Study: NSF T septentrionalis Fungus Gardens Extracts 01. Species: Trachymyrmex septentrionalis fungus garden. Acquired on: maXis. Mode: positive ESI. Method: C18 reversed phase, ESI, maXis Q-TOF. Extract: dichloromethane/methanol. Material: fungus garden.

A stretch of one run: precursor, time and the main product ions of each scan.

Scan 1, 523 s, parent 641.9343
# M/Z,Relative intensity
191.1059,0.09
236.1254,0.11
239.2410,0.10
247.1586,0.04
261.1804,0.10
293.1691,0.08
312.2876,0.04
324.2048,0.15
371.1817,0.06
389.2550,0.14
390.3072,0.13
391.3005,0.16
407.3019,0.14
409.2732,0.09
447.2972,0.20
448.2915,0.08
475.2410,0.10
495.2485,0.08
505.3401,0.17
546.3793,0.12
622.4083,0.07
641.9309,1.00

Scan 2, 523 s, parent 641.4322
# M/Z,Relative intensity
186.1214,0.06
196.8636,0.13
265.2570,0.04
273.1708,0.05
313.1927,0.07
342.2062,0.05
362.3605,0.06
371.1527,0.07
389.2042,0.06
389.2511,0.05
391.3034,0.09
410.2206,0.07
414.0883,0.05
462.2090,0.04
469.0126,0.05
503.1114,0.04
505.3436,0.09
555.2810,0.05
563.3698,0.05
578.1160,0.05
603.3999,0.05
603.4278,0.05
621.0257,0.05
621.4096,0.12
623.9454,0.07
638.3459,0.05
638.4050,0.04
641.4331,1.00

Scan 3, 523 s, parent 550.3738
# M/Z,Relative intensity
193.1176,0.12
198.0869,0.16
216.0586,0.12
223.0639,0.21
235.1279,0.11
258.1473,0.27
268.9718,0.13
276.1638,0.28
287.2114,0.12
304.1542,0.12
322.1671,1.00
323.1670,0.34
332.2171,0.16
337.1209,0.09
350.2263,0.10
360.2229,0.13
377.2233,0.12
378.2233,0.17
379.2400,0.22
388.2878,0.13
391.3012,0.10
407.3575,0.12
408.3047,0.10
412.2451,0.08
464.3022,0.10
466.8933,0.14
547.3841,0.11
547.5251,0.10

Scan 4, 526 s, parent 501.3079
# M/Z,Relative intensity
190.0444,0.10
204.1456,0.09
237.1116,0.11
277.0685,0.12
380.2605,0.10
389.7955,0.06
415.2532,0.09
416.4333,0.08
436.9602,0.13
442.2211,0.04
443.3423,0.11
470.9731,0.09
498.0566,0.06
499.3059,0.05
499.3420,0.08
499.4955,0.07
501.3113,1.00

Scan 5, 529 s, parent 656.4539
# M/Z,Relative intensity
171.1198,0.09
191.1045,0.08
205.1184,0.07
217.0770,0.08
219.1729,1.00
220.1751,0.06
257.0779,0.08
261.1828,0.07
262.1746,0.07
275.1252,0.08
283.2776,0.07
298.9117,0.08
308.1798,0.06
319.2503,0.11
389.0977,0.06
421.2454,0.06
427.7437,0.07
527.2939,0.22
540.2703,0.06
561.3631,0.06
574.3501,0.08
583.3630,0.45
584.3710,0.06
639.4211,0.76
640.4236,0.12
641.4088,0.07
642.4219,0.08
654.2233,0.06

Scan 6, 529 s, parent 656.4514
# M/Z,Relative intensity
179.0623,0.08
205.1339,0.10
215.1724,0.11
219.1747,1.00
220.1749,0.23
321.0242,0.10
323.1960,0.09
331.1986,0.09
365.1896,0.08
380.3213,0.08
388.2375,0.13
479.2661,0.09
503.3249,0.11
506.9559,0.08
511.3019,0.10
521.6519,0.09
525.2463,0.08
527.2941,0.19
529.9526,0.09
563.3568,0.08
565.3702,0.08
573.3806,0.10
583.3594,0.54
584.3658,0.23
601.4582,0.09
639.4283,0.97
640.4259,0.33
641.4330,0.08

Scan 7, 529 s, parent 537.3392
# M/Z,Relative intensity
184.8836,0.11
193.0445,0.16
195.0625,0.56
207.1031,0.14
211.0599,0.14
213.0722,0.31
214.0768,0.18
221.1651,0.16
237.1319,0.12
238.1111,0.11
249.1123,0.26
259.2385,0.12
264.1686,0.16
267.1325,0.13
269.1392,0.10
282.2876,0.13
289.1173,0.10
363.2348,0.15
365.1804,0.18
411.9831,0.12
423.1896,0.22
425.2067,0.11
435.2475,0.15
475.3123,0.10
477.3136,0.28
533.3257,0.12
535.3188,0.51
537.3408,1.00

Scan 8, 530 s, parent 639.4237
# M/Z,Relative intensity
184.0698,0.10
197.0783,0.13
214.1585,0.16
219.1747,1.00
236.0837,0.11
245.1631,0.11
250.1451,0.13
253.0976,0.12
263.2534,0.10
278.1364,0.11
283.2038,0.15
305.1786,0.12
321.9485,0.12
334.0988,0.16
351.1980,0.12
353.2552,0.19
384.1772,0.09
394.2478,0.09
437.2964,0.16
464.2565,0.23
499.0669,0.09
577.3785,0.12
583.3702,0.31
584.3751,0.15
636.3982,0.23
636.6761,0.10
637.5536,0.12
639.4182,0.42

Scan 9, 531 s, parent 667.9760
# M/Z,Relative intensity
197.1125,0.33
233.1778,0.87
248.0997,0.32
250.2018,0.31
279.1452,0.41
280.2585,0.40
289.1983,0.31
297.1544,0.47
299.2680,0.33
313.1974,0.75
340.6641,0.39
351.3170,0.40
355.0718,0.43
369.3099,0.37
380.2608,0.37
384.2395,0.35
386.9336,0.37
389.2513,1.00
390.2547,0.34
447.3004,0.87
448.2639,0.37
501.3326,0.31
505.3336,0.56
523.4647,0.39
546.3535,0.36
650.4484,0.77
665.4010,0.58
665.5872,0.34

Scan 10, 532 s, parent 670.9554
# M/Z,Relative intensity
177.1146,0.13
233.1724,0.15
268.1242,0.11
284.2668,0.12
287.1517,0.12
313.1940,0.08
313.2723,0.09
314.1944,0.10
351.2900,0.08
353.2232,0.08
354.2260,0.10
377.1872,0.08
389.2534,0.19
396.9188,0.11
403.2542,0.08
434.9690,0.09
447.2884,0.18
458.7869,0.08
461.8548,0.10
505.3273,0.10
561.3666,0.10
563.3591,0.16
563.4562,0.08
576.4946,0.13
652.4738,0.12
667.4450,0.08
668.5533,0.09
670.9582,1.00

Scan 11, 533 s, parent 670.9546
# M/Z,Relative intensity
215.1665,0.05
220.0306,0.05
231.0982,0.05
233.1798,0.07
244.9115,0.05
265.1410,0.05
308.2570,0.04
311.1577,0.05
313.1989,0.11
363.1193,0.05
365.8933,0.05
389.2474,0.11
390.2575,0.05
416.3867,0.05
426.2586,0.05
447.2897,0.05
448.3024,0.06
451.2129,0.05
505.3339,0.14
506.3357,0.04
535.2698,0.05
563.3609,0.08
568.4282,0.05
620.3900,0.05
652.4752,0.06
655.3914,0.06
668.6774,0.04
670.9525,1.00

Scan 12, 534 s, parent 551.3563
# M/Z,Relative intensity
185.0896,0.17
197.1257,0.12
208.1324,0.12
219.1543,0.11
223.0670,0.08
231.1689,0.07
246.1451,0.13
258.9564,0.11
297.2053,0.09
303.0303,0.09
309.0371,0.08
327.1174,0.12
328.1223,0.10
379.2155,0.24
393.8607,0.09
399.8123,0.08
438.3431,0.07
439.2375,0.38
440.2406,0.24
440.3005,0.07
441.2332,0.09
475.2944,0.08
477.2771,0.07
491.3445,0.31
548.5297,0.11
549.3337,0.18
549.3878,0.12
551.3513,1.00

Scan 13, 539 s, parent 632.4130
# M/Z,Relative intensity
209.0797,0.28
211.1012,0.21
216.1347,0.15
223.1274,0.12
235.1548,0.12
251.0935,0.13
265.1986,0.14
290.1008,0.16
291.1247,0.12
291.1505,0.13
308.1584,0.34
313.3338,0.14
337.1065,0.16
340.2170,0.12
387.1538,0.12
415.3049,0.13
423.3964,0.17
429.3869,0.16
431.2365,0.14
474.2854,0.13
502.2056,0.14
516.3327,0.16
517.3586,0.26
520.2887,0.43
521.2882,0.12
572.3852,0.58
573.4008,0.29
632.4086,1.00

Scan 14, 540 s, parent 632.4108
# M/Z,Relative intensity
190.1588,0.09
210.0778,0.08
211.0943,0.22
212.0955,0.11
220.1362,0.08
252.0619,0.08
253.1058,0.17
279.2450,0.09
285.1642,0.08
288.1074,0.11
290.1440,0.12
308.1463,0.19
308.1812,0.08
333.2709,0.09
363.1998,0.09
460.2697,0.16
461.2741,0.08
516.3568,0.10
518.2779,0.15
520.2795,0.09
570.3991,0.10
572.3895,0.37
573.3981,0.20
576.3569,0.08
588.5054,0.14
616.2235,0.10
630.4001,0.24
632.4139,1.00

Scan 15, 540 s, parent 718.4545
# M/Z,Relative intensity
195.0069,0.14
219.1006,0.11
237.1049,0.12
255.1231,0.50
261.1132,0.11
265.1401,0.14
269.1331,0.12
284.1541,0.12
297.1299,0.21
303.1179,0.12
306.2828,0.12
334.1687,0.12
350.1552,0.13
352.1713,0.11
357.1407,0.11
453.2261,0.22
551.3454,0.16
575.5023,0.20
576.5151,0.16
577.5239,0.29
593.3691,0.21
601.3681,0.12
602.3563,0.11
603.5348,0.12
658.4172,0.25
659.4349,0.22
662.4440,0.16
718.4501,1.00

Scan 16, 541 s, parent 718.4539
# M/Z,Relative intensity
195.0048,0.31
195.9998,0.12
219.1033,0.14
233.2243,0.10
237.1156,0.28
261.1652,0.09
275.0935,0.11
297.1344,0.13
323.1157,0.09
371.1052,0.10
453.2197,0.11
475.2374,0.10
523.4805,0.15
543.3254,0.12
546.3010,0.09
575.5033,0.28
576.5071,0.11
577.5143,0.15
579.3546,0.11
580.5262,0.10
657.4131,0.31
658.4260,0.30
660.4257,0.13
701.3810,0.07
703.6879,0.09
716.4274,0.17
716.5396,0.09
718.4478,1.00

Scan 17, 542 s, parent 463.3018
# M/Z,Relative intensity
178.0796,0.16
179.0917,0.11
184.8937,0.17
205.1245,0.10
221.1840,0.13
259.1313,0.11
277.1033,0.09
294.1496,0.14
351.1822,1.00
352.1771,0.19
353.1833,0.15
382.2268,0.10
385.3374,0.06
404.3030,0.15
427.3582,0.13
463.3007,0.85

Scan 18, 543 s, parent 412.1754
# M/Z,Relative intensity
166.9916,0.19
182.8863,0.15
189.1250,1.00
190.1314,0.32
199.1268,0.13
206.0828,0.14
212.9331,0.11
236.9852,0.14
280.9986,0.16
286.9620,0.17
300.0461,0.15
329.2122,0.10
337.2415,0.10
342.0534,0.12
347.2569,0.09
349.3494,0.11
356.1136,0.57
357.0995,0.05
368.2452,0.09
377.2239,0.10
396.3354,0.14
396.3771,0.05
410.2905,0.11
412.1693,0.30

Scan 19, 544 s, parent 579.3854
# M/Z,Relative intensity
177.1640,0.08
181.0257,0.11
213.0757,0.05
279.0350,0.06
295.1513,0.05
301.1948,0.05
336.1055,0.06
350.2260,0.05
392.0382,0.09
393.2174,0.09
405.2351,0.05
422.2635,0.11
442.0994,0.07
465.2495,0.34
466.2432,0.09
466.2761,0.08
467.2603,0.17
468.2650,0.13
485.3016,0.06
503.3045,0.05
505.3233,0.09
550.3942,0.05
564.5609,0.05
576.3773,0.11
576.5544,0.06
577.2528,0.08
577.3672,0.61
579.3867,1.00

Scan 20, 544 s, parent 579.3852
# M/Z,Relative intensity
204.1209,0.08
234.0764,0.06
255.9909,0.06
282.1558,0.06
292.1136,0.07
309.2745,0.07
335.1178,0.08
353.1278,0.10
364.2493,0.08
368.3492,0.08
391.2003,0.07
405.2940,0.07
441.8752,0.07
447.2379,0.10
465.2455,0.42
465.3445,0.07
466.2473,0.09
467.2643,0.24
468.2594,0.08
502.3062,0.08
505.3121,0.12
537.1945,0.07
540.1431,0.10
576.3789,0.14
577.3723,0.78
577.4707,0.07
577.5591,0.11
579.3881,1.00

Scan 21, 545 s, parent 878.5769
# M/Z,Relative intensity
219.1737,0.08
415.1767,0.86
416.1746,0.22
471.2355,0.67
472.2455,0.25
527.2993,1.00
528.3055,0.28
529.3035,0.07
563.2252,0.19
564.2309,0.10
575.5035,0.30
576.5068,0.18
577.5192,0.32
578.5195,0.27
581.2390,0.36
582.2455,0.14
583.3537,0.22
584.3590,0.16
601.5129,0.23
602.5255,0.28
619.2932,0.14
620.2967,0.14
624.4960,0.08
637.2997,0.13
675.3479,0.24
731.4265,0.07
732.4237,0.18
787.4808,0.10

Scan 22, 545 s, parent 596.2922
# M/Z,Relative intensity
203.1038,0.07
259.0560,0.06
262.1573,0.05
322.1458,0.07
333.2246,0.06
345.2796,0.06
350.2359,0.06
381.2714,0.05
410.2098,0.06
421.3136,0.07
465.4175,0.06
481.2774,0.06
495.2838,0.07
497.2821,0.05
497.3544,0.05
498.2783,0.07
510.2413,0.05
511.4190,0.05
522.2443,0.07
534.2720,0.07
535.2479,0.05
571.0345,0.05
579.4751,0.06
582.5439,0.07
585.4849,0.10
593.3772,0.06
593.4113,0.06
596.2944,1.00

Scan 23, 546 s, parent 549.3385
# M/Z,Relative intensity
183.0615,0.26
184.9796,0.18
193.0221,0.30
195.1356,0.15
221.0783,0.19
222.1090,0.21
232.1374,0.17
241.1561,0.21
264.0527,0.24
268.1033,0.14
289.1295,0.22
295.1849,0.18
316.1550,0.19
317.1749,0.50
343.2076,0.21
350.2102,0.16
376.1861,0.85
377.1935,1.00
434.2635,0.16
437.2102,0.57
438.2360,0.23
464.3037,0.23
489.3192,0.50
493.3319,0.14
546.3775,0.58
547.2780,0.20
547.3676,0.39
549.3345,0.83

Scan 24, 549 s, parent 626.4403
# M/Z,Relative intensity
201.0931,0.17
205.1317,0.11
207.1370,0.14
215.1437,0.20
219.1004,1.00
219.1734,0.13
220.1125,0.23
223.0645,0.46
224.0618,0.22
225.0420,0.18
226.0410,0.13
234.1470,0.38
248.1281,0.23
267.0097,0.25
275.1624,0.27
280.1586,0.24
285.0095,0.58
299.0584,0.32
331.2292,0.12
332.2307,0.12
341.7516,0.10
343.1576,0.11
355.0712,0.57
356.0624,0.35
359.0280,0.23
385.1554,0.13
463.2947,0.21
464.3122,0.14

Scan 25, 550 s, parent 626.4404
# M/Z,Relative intensity
190.1574,0.16
202.1238,0.18
215.1423,0.21
219.0988,0.78
219.1775,0.25
220.1036,0.23
223.0654,0.24
225.0428,0.41
244.1281,0.17
266.1362,0.57
268.9763,0.18
275.1638,0.92
279.1396,0.17
280.1549,0.85
281.0514,0.59
285.0061,0.44
299.0704,0.33
301.1129,0.17
303.0150,0.24
331.2247,0.42
332.2278,0.17
353.1964,0.18
355.0699,1.00
359.0315,0.57
373.0835,0.25
374.0932,0.19
463.3011,0.52
464.3081,0.40

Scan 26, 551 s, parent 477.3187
# M/Z,Relative intensity
184.9081,0.08
193.0462,0.10
213.1308,0.09
225.1822,0.09
225.9305,0.08
235.0503,0.08
244.2065,0.10
249.0475,0.09
253.0664,0.16
273.2219,0.06
308.8824,0.08
311.1529,0.08
319.3346,0.05
322.1812,0.12
360.3175,0.10
365.1964,0.46
365.2558,0.05
366.1864,0.06
367.1357,0.12
405.0802,0.06
419.3083,0.05
440.0475,0.05
462.3441,0.07
475.3035,0.09
477.3200,1.00

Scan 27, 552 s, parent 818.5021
# M/Z,Relative intensity
231.0784,0.09
288.1832,0.06
300.1154,0.08
333.1573,0.06
340.1982,0.08
346.2008,0.07
349.1956,0.09
386.1210,0.08
395.1739,0.08
410.2147,0.06
418.1826,0.07
424.3255,0.07
575.4938,0.07
603.2413,0.07
647.4182,0.09
648.4080,0.08
698.4702,0.17
735.8742,0.10
737.5228,0.10
758.4860,0.15
758.5366,0.10
759.4983,0.12
761.4836,0.07
763.4789,0.07
815.5250,0.06
815.6215,0.09
816.4829,0.12
818.5039,1.00

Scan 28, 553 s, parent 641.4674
# M/Z,Relative intensity
190.1535,0.09
207.1382,0.14
216.1404,0.34
218.1501,0.08
220.1454,0.11
232.1374,0.15
234.1495,0.81
235.1323,0.24
244.1385,0.21
245.1273,0.12
247.0991,0.08
253.1405,0.12
260.1245,0.12
262.1414,0.34
263.1273,0.17
280.1520,1.00
281.1523,0.32
282.1384,0.14
298.1618,0.63
299.1681,0.27
410.2868,0.15
476.3299,0.10
477.3185,0.77
478.3187,0.10
479.3208,0.11
532.2844,0.15
584.3979,0.08
586.4015,0.13

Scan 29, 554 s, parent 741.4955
# M/Z,Relative intensity
198.9770,0.18
209.1070,0.11
221.0373,0.09
244.1400,0.16
249.1593,0.09
279.1532,0.12
295.1121,0.10
334.1626,0.10
337.1770,0.15
341.2077,0.10
360.1874,0.12
450.3071,0.10
455.3536,0.09
472.3301,0.09
492.3557,0.09
551.3684,0.16
552.3626,0.12
552.5145,0.14
561.3840,0.09
604.5581,0.17
637.3559,0.11
663.4891,0.19
683.5978,0.14
685.4745,0.15
720.5367,0.10
729.5827,0.10
738.7643,0.09
741.5001,1.00

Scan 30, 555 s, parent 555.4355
# M/Z,Relative intensity
180.1364,0.07
189.1195,0.04
190.1233,0.31
191.1268,0.10
193.1411,0.05
206.1216,0.14
208.1303,0.28
209.1360,0.07
214.0849,0.04
216.1064,0.06
218.1170,0.24
234.1145,0.17
236.1289,0.74
237.1305,0.16
252.1233,0.17
254.1388,1.00
255.1404,0.14
260.1846,0.04
291.1032,0.05
300.2429,0.05
303.1543,0.07
305.1715,0.04
336.0154,0.05
343.0682,0.05
386.2279,0.17
443.2861,0.10
446.2489,0.12
498.3497,0.17

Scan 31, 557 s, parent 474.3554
# M/Z,Relative intensity
184.0663,0.02
208.0642,0.02
210.1098,0.01
230.0669,0.02
250.1044,0.04
324.1597,0.02
338.1614,0.02
362.2305,0.35
363.2356,0.07
364.2281,0.02
366.3310,0.02
372.2608,0.02
471.4738,0.02
474.3542,1.00

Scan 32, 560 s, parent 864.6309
# M/Z,Relative intensity
413.2622,0.13
414.2711,0.06
472.3404,0.09
474.3545,1.00
475.3561,0.21

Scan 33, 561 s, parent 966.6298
# M/Z,Relative intensity
204.1166,0.04
219.1062,0.13
259.1696,1.00
260.1732,0.13
261.1749,0.06
400.7860,0.05
402.2272,0.08
474.3373,0.04
525.2804,0.06
541.2982,0.04
549.4730,0.05
577.5090,0.04
583.3647,0.05
592.3226,0.04
632.3914,0.05
695.3488,0.07
708.3517,0.04
709.3884,0.05
709.5456,0.04
766.4316,0.05
875.3875,0.06
897.5164,0.08
904.7376,0.04
906.7629,0.04
938.5834,0.26
962.7722,0.09

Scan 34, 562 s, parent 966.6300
# M/Z,Relative intensity
219.1140,0.10
259.1684,1.00
260.1731,0.08
275.9864,0.08
341.1251,0.11
371.1525,0.08
391.0740,0.09
401.3022,0.08
412.2527,0.09
415.1793,0.10
433.2266,0.11
527.2992,0.08
577.3625,0.09
577.5255,0.10
580.4026,0.08
685.4434,0.08
698.4628,0.08
763.3824,0.09
843.5300,0.09
845.6213,0.08
892.5253,0.08
896.4805,0.08
897.5297,0.08
934.5543,0.09
938.5944,0.08
963.7377,0.11
964.5754,0.10
966.6199,0.08

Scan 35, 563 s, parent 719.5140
# M/Z,Relative intensity
195.0105,0.44
221.0438,0.17
235.0579,0.18
243.1224,0.20
299.2182,0.22
328.1966,0.26
339.1945,0.17
342.8665,0.16
453.2221,0.62
454.2133,0.24
467.2582,0.20
492.1767,0.15
505.3360,0.23
523.4719,0.48
545.4478,0.28
563.3752,0.21
569.4214,0.18
575.5009,0.46
576.5125,0.54
577.5067,0.18
579.3600,0.34
580.3569,0.38
581.3704,0.22
593.3718,0.64
594.3790,0.31
621.4203,0.20
717.4497,0.31
719.5135,1.00

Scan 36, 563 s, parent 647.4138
# M/Z,Relative intensity
217.1132,0.07
235.1354,0.25
250.1393,0.07
252.8666,0.06
260.1272,0.06
260.1642,0.07
263.1288,0.10
273.1852,0.06
281.1384,0.20
282.1392,0.15
306.1338,0.06
347.1709,0.09
367.2206,0.06
368.2155,0.06
392.0560,0.09
453.3328,0.07
475.2657,0.09
478.2779,0.06
478.3424,0.06
507.4348,0.07
535.2858,0.12
535.3299,0.08
537.3196,0.07
564.4443,0.06
586.4085,0.06
587.3884,0.24
645.4413,0.70
647.4161,1.00

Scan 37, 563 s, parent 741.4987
# M/Z,Relative intensity
241.0731,0.05
260.1292,0.06
262.1019,0.07
283.1493,0.07
314.0675,0.07
323.1004,0.05
362.1971,0.08
393.2937,0.05
413.2787,0.06
420.0030,0.05
439.2305,0.06
491.3433,0.09
551.5150,0.06
575.5040,0.08
603.5015,0.05
603.5523,0.05
663.4907,0.30
663.5594,0.05
664.5037,0.05
665.5107,0.07
684.4498,0.05
685.4742,0.15
720.5201,0.15
721.5233,0.05
731.1044,0.06
739.4489,0.13
739.6116,0.06
741.4929,1.00

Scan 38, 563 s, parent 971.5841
# M/Z,Relative intensity
259.1689,0.32
260.1732,0.22
285.1328,0.15
352.1015,0.18
362.2132,0.16
413.2614,0.15
495.2280,0.18
551.5085,0.16
563.5112,0.15
564.5090,0.15
575.5355,0.17
613.3135,0.15
703.4187,0.15
804.2047,0.17
810.8627,0.15
858.4857,0.18
859.4600,0.16
897.5125,0.50
898.5187,0.38
938.4540,0.15
938.5957,1.00
939.5926,0.51
940.5940,0.17
953.5883,0.24
968.0370,0.17
968.6064,0.19
969.6096,0.15
971.5870,0.42

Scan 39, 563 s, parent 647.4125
# M/Z,Relative intensity
205.0800,0.16
217.1438,0.28
221.0896,0.16
235.1330,0.54
251.0938,0.20
263.1314,0.59
281.1391,0.36
282.1378,0.30
283.1422,0.17
290.1884,0.20
303.1266,0.15
303.2113,0.19
361.2188,0.16
376.2032,0.19
380.2038,0.18
400.2613,0.18
407.1311,0.18
416.2736,0.16
477.3576,0.18
502.1653,0.17
535.2933,0.19
538.3464,0.42
585.3558,0.21
587.3915,0.45
587.5463,0.16
589.4105,0.30
645.4500,0.23
647.4207,1.00

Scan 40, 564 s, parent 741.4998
# M/Z,Relative intensity
198.9737,0.07
241.0729,0.12
254.1523,0.05
263.1237,0.07
264.9905,0.06
283.1467,0.04
284.8287,0.04
299.2517,0.05
300.1618,0.09
301.1633,0.05
329.1355,0.04
339.2861,0.06
379.2186,0.13
439.2143,0.05
455.2213,0.04
459.3976,0.05
491.3488,0.13
551.3585,0.05
576.5128,0.06
601.5198,0.07
663.4842,0.12
664.4854,0.05
684.4444,0.07
685.4753,0.20
713.9537,0.04
739.5294,0.04
739.6221,0.06
741.5010,1.00

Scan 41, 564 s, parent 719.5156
# M/Z,Relative intensity
195.0089,0.33
203.1280,0.16
221.0492,0.16
234.0833,0.19
297.1975,0.33
324.2501,0.16
327.0685,0.22
344.7659,0.21
413.2608,0.49
417.0430,0.18
424.2323,0.17
436.2824,0.18
439.3114,0.19
453.2162,0.52
467.2324,0.22
551.3596,0.16
563.3802,0.25
573.4103,0.16
579.3605,0.37
580.3511,0.21
593.3752,0.72
594.3806,0.34
621.4991,0.23
660.4108,0.19
663.4933,0.27
716.4819,0.24
717.4421,0.19
719.5150,1.00

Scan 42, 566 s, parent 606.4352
# M/Z,Relative intensity
190.1242,0.07
193.1199,0.06
208.1420,0.06
217.1241,0.22
218.1260,0.13
235.1315,0.28
236.1409,0.10
248.1251,0.07
258.1509,0.64
259.1560,0.17
276.1602,1.00
277.1653,0.24
294.1691,0.19
295.2051,0.12
318.1757,0.06
322.1669,0.65
323.1670,0.19
324.1724,0.06
336.1809,0.62
337.1838,0.08
364.1750,0.28
382.1876,0.20
434.2917,0.50
435.2903,0.11
448.3082,0.16
494.3097,0.23
495.3154,0.09
606.4399,0.28

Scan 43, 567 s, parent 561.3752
# M/Z,Relative intensity
172.0107,0.04
198.0945,0.05
213.0362,0.07
216.0715,0.06
225.0466,0.04
235.1427,0.04
237.1107,0.45
238.1226,0.11
255.1218,0.13
260.0478,0.07
282.2808,0.13
286.0203,0.05
299.3043,0.10
303.1595,0.05
309.3264,0.05
310.3095,0.40
337.1302,0.07
343.1242,0.06
389.2251,0.06
449.2456,0.14
451.2621,0.07
498.3495,0.04
527.2394,0.07
558.4423,0.06
559.4361,0.05
559.5070,0.06
559.5404,0.05
561.3753,1.00

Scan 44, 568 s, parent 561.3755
# M/Z,Relative intensity
193.1209,0.11
211.1152,0.08
234.1504,0.09
237.1129,0.84
238.1131,0.08
246.1419,0.11
263.1234,0.09
268.0020,0.09
282.2802,0.36
299.3035,0.16
309.3264,0.18
310.3085,0.53
311.3065,0.07
341.1154,0.07
344.1334,0.09
353.1575,0.13
363.2287,0.09
385.2291,0.08
403.2547,0.07
449.2531,0.27
450.2614,0.07
467.2602,0.10
500.3977,0.09
525.2981,0.07
558.4502,0.14
559.3823,0.21
559.5191,0.10
561.3771,1.00

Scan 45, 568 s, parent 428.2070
# M/Z,Relative intensity
167.9991,0.14
174.9832,0.14
187.1514,0.14
189.1203,0.13
191.1437,0.52
199.1482,0.08
205.1621,0.11
221.1636,0.09
252.1931,0.11
253.1996,0.20
259.2357,0.12
260.0208,0.53
272.1660,0.14
272.2089,0.06
316.0811,1.00
317.0820,0.22
318.0818,0.22
318.1140,0.14
319.0804,0.09
339.3008,0.06
372.1417,0.70
373.1473,0.24
375.1425,0.08
393.3620,0.09
394.3666,0.11
396.6870,0.10
411.3530,0.15
428.2060,0.88

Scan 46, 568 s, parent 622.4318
# M/Z,Relative intensity
178.0941,0.19
193.1178,0.13
209.1156,0.14
232.1381,0.17
235.1316,0.27
278.1383,0.55
281.1346,0.22
294.1771,0.16
295.2689,0.14
314.1313,0.13
321.1172,0.12
330.1814,0.14
343.8237,0.13
349.2369,0.13
356.1667,0.14
364.2740,0.13
400.1826,0.14
415.9652,0.12
423.1940,0.15
451.2891,0.14
468.9988,0.14
507.3231,0.13
510.3052,1.00
510.3598,0.13
511.3034,0.17
512.2919,0.17
562.4044,0.16
622.4330,0.33

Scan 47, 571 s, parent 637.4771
# M/Z,Relative intensity
223.1476,0.30
251.1357,0.19
269.1487,0.59
270.1519,0.23
283.1635,0.13
307.1951,0.18
311.1608,0.39
311.1910,0.16
353.2042,0.68
354.2146,0.12
363.2607,0.20
381.2717,1.00
382.2788,0.28
395.2903,0.13
419.3218,0.13
423.2849,0.46
424.2848,0.33
441.2925,0.38
465.3330,0.32
466.3358,0.20
525.3499,0.25
526.3564,0.17
553.4166,0.32
554.4237,0.15
575.4341,0.13
577.4574,0.25
578.4669,0.18
637.4792,0.13

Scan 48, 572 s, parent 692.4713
# M/Z,Relative intensity
201.0897,0.06
210.0766,0.05
211.0762,0.05
238.1493,0.08
247.2108,0.06
259.1489,0.06
284.1509,0.06
341.7780,0.06
393.3813,0.07
414.2867,0.06
417.2735,0.06
436.4551,0.06
450.2888,0.06
496.2782,0.06
498.3360,0.25
523.4669,0.07
549.4858,0.05
575.5074,0.08
580.3528,0.14
610.4631,0.25
611.4749,0.14
632.4535,0.57
633.4385,0.18
634.4521,0.08
635.3773,0.05
689.4258,0.12
690.4764,0.08
692.4688,1.00

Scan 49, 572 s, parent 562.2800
# M/Z,Relative intensity
233.1526,0.05
247.2054,0.53
248.2139,0.07
281.2930,0.18
282.2789,0.98
299.3069,0.13
309.3282,0.10
310.3106,1.00
311.3123,0.10
327.3371,0.10
356.1170,0.10
506.2105,0.05
559.5109,0.04
562.2799,0.15

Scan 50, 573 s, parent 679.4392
# M/Z,Relative intensity
193.0817,0.07
196.1017,0.06
211.0889,0.09
220.0781,0.07
222.1228,0.06
235.0583,0.08
237.0764,0.14
239.0926,0.66
240.0943,0.17
251.0466,0.06
255.0838,0.12
257.1027,0.06
257.1282,0.08
293.1423,0.06
310.3062,0.07
314.1158,0.06
477.3135,0.13
507.2841,0.08
535.4572,0.06
551.3317,0.06
565.3025,0.07
567.3162,0.09
617.3996,0.06
619.4185,0.19
620.4467,0.12
623.3725,0.07
677.4513,0.25
679.4355,1.00

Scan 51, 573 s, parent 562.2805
# M/Z,Relative intensity
247.2014,0.15
248.2063,0.05
281.2960,0.19
282.2789,0.90
283.2754,0.04
299.3040,0.14
309.3223,0.13
310.3109,1.00
311.3188,0.05
327.3348,0.15
356.1145,0.05
